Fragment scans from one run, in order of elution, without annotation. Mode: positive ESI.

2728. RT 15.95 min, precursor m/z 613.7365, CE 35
286.984 10
336.070 44
385.183 17
415.207 14
435.002 22
464.234 100
473.828 17
482.109 64
484.194 17
495.193 28
498.334 40
524.636 29
549.115 41
550.280 22
553.096 44
575.118 9
577.247 24

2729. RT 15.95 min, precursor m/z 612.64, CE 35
394.078 64
433.503 21
441.347 54
451.140 36
481.358 59
482.969 12
484.291 11
493.891 20
494.572 63
496.180 51
533.020 17
554.193 20
566.870 48
574.270 81
575.815 100
595.530 28

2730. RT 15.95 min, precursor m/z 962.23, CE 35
510.117 100
565.684 55
588.904 16
695.462 6
713.112 23
810.693 36
813.095 21
896.008 17

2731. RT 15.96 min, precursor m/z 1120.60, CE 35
1120.122 100

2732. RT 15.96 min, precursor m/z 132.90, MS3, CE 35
60.865 16
74.881 15
84.938 38
86.908 100
89.037 7
104.851 74

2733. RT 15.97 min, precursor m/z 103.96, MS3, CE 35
55.986 100

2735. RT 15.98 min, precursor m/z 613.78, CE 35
284.908 56
464.097 14
466.348 20
483.443 57
484.978 52
495.415 48
497.060 30
499.306 9
522.940 26
533.053 17
556.399 21
577.128 7
577.899 100
609.443 12

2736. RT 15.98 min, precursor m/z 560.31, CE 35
162.885 4
196.071 8
340.207 88
355.991 12
357.980 5
421.030 4
443.156 5
460.152 44
471.281 19
500.282 4
502.378 8
506.056 8
523.513 13
541.889 14
543.234 100

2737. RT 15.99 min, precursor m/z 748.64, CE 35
368.220 28
571.671 32
588.560 97
600.178 55
611.837 59
628.990 30
729.922 100

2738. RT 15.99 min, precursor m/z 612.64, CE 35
362.653 12
368.343 37
425.102 24
460.545 59
461.304 24
463.195 82
472.327 57
481.381 29
483.022 18
486.993 19
498.210 61
514.381 100
545.242 52
554.174 52
555.628 43
575.520 21
579.201 15
581.298 50

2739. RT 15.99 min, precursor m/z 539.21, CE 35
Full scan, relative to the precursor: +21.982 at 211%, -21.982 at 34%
318.167 67
420.237 5
421.222 4
439.504 6
481.170 4
503.074 10
521.094 100

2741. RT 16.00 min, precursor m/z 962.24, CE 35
493.010 93
544.593 22
666.160 55
719.340 100
846.041 88
894.093 93
944.803 64

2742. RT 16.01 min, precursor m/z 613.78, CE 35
191.143 23
290.198 11
336.786 18
427.132 20
462.937 22
467.107 8
480.095 17
484.265 87
495.254 47
496.114 30
539.544 12
555.197 47
556.392 67
569.224 19
570.786 15
575.268 27
577.499 36
578.234 100
584.313 11

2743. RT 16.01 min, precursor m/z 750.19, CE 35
529.067 91
693.115 51
705.395 100
714.127 54

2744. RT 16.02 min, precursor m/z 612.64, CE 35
452.066 10
480.851 50
481.667 50
483.010 100
494.562 19
512.224 36
538.018 63
548.459 79
555.131 20
576.420 11
580.388 9
594.139 9

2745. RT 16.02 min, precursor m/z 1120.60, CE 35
920.896 89
948.834 27
956.154 100
1067.602 65

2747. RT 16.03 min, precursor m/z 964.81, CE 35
260.917 78
421.389 23
565.760 25
788.638 39
804.781 31
808.066 89
813.140 15
833.060 20
880.102 62
890.963 32
896.068 20
899.452 63
925.744 21
929.144 31
945.797 100
957.130 13

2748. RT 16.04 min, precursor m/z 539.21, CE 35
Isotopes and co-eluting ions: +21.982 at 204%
318.195 67
335.988 6
423.355 6
431.260 5
475.268 5
502.961 12
521.135 100

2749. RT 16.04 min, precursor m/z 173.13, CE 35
112.131 9
116.071 33
127.100 32
131.909 100
144.844 5
154.991 35
155.981 6
164.018 10

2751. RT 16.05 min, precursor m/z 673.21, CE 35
383.307 47
519.121 17
523.861 6
533.172 28
540.146 6
555.397 50
615.274 100
618.185 54
647.846 14

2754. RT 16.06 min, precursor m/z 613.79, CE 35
384.914 80
451.262 27
464.041 49
465.347 17
481.212 15
483.246 30
496.339 30
498.273 57
514.240 79
523.123 99
524.219 94
546.826 50
552.971 34
556.362 30
568.437 100
570.249 94
577.993 98
596.043 49

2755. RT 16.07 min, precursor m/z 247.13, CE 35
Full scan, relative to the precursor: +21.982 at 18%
71.930 6
117.997 100
184.065 9
187.158 5
229.024 21
230.063 50

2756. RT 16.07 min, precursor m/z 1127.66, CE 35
373.389 31
955.823 100

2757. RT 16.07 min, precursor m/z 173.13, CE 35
84.000 11
85.014 6
86.097 5
116.016 81
126.996 50
129.952 12
131.873 100
136.915 6
155.011 74
155.998 41

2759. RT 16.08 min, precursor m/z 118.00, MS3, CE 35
71.967 100

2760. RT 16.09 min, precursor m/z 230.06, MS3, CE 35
184.088 100

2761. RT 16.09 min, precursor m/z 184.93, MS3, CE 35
139.151 56
141.034 37
155.919 14
166.961 100

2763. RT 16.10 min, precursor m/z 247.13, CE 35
71.970 5
118.008 100
229.063 19
230.066 48

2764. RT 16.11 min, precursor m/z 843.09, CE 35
519.074 75
692.199 43
694.266 29
697.078 65
711.765 22
726.943 32
743.369 22
784.543 100

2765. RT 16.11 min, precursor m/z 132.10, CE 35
85.939 100

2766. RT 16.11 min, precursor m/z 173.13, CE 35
109.125 8
116.051 93
127.162 31
131.908 73
144.834 9
149.914 7
155.068 100
156.157 35

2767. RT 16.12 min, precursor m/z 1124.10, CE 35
934.919 100

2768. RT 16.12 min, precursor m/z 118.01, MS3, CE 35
71.963 100

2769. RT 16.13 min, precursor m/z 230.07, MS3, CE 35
184.036 100
202.144 10

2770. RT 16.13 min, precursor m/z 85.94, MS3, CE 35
68.962 100

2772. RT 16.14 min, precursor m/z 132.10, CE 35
85.917 100

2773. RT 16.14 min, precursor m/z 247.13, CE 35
117.921 100
147.967 4
184.123 10
187.204 7
208.848 6
229.100 21
230.203 43

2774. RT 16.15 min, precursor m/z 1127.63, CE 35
623.329 58
665.874 23
892.080 100
979.736 54

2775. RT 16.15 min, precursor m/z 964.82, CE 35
621.368 60
703.644 9
704.592 35
719.158 23
804.000 16
819.802 24
845.316 60
849.076 83
857.024 24
890.117 100
896.273 68
897.390 18
901.646 19
927.170 7
945.807 43

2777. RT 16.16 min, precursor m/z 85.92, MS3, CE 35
68.847 100

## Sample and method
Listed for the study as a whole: food metagenome, blank sample
MS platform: LTQ-FT (Thermo Fisher Scientific)
This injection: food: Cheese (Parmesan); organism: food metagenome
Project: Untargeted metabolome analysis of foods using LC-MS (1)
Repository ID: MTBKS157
